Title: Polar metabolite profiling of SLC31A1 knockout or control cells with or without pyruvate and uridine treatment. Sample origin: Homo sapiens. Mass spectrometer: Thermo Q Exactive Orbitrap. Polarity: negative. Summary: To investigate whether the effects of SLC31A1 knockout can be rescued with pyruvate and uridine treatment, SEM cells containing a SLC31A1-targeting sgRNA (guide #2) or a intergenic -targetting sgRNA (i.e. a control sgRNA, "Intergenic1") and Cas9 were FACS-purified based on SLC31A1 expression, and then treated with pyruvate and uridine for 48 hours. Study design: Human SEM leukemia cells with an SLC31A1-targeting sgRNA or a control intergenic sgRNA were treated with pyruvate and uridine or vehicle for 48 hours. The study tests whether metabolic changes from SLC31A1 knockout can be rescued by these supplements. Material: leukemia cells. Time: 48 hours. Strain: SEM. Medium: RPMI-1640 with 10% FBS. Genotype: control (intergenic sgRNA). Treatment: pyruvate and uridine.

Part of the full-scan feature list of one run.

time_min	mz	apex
6.93	199.072	1.0e5
6.93	349.059	1.0e5
6.93	254.015	9.5e4
6.93	309.083	7.6e4
6.93	595.961	6.9e4
6.95	318.052	4.2e5
6.95	361.022	2.7e5
6.95	304.067	2.6e5
6.95	274.025	1.9e5
6.95	364.955	1.5e5
6.95	452.041	1.3e5
6.96	165.067	1.1e6
6.96	112.988	8.6e5
6.96	275.021	7.9e5
6.96	76.012	4.7e5
6.96	124.004	3.5e5
6.96	555.022	3.0e5
6.96	126.020	2.8e5
6.96	273.061	2.3e5
6.96	130.040	1.7e5
6.96	322.997	1.6e5
6.96	212.002	1.2e5
6.96	221.067	1.1e5
6.96	364.808	1.1e5
6.96	363.074	1.0e5
6.96	373.022	8.3e4
6.96	227.067	7.6e4
6.96	280.984	7.3e4
6.96	365.185	7.0e4
6.98	114.056	1.4e6
6.98	122.085	1.1e6
6.98	116.072	1.0e6
6.98	71.014	5.1e5
6.98	319.067	5.1e5
6.98	113.024	4.1e5
6.98	189.041	4.0e5
6.98	123.056	3.8e5
6.98	152.996	3.7e5
6.98	405.068	2.2e5
6.98	336.066	1.8e5
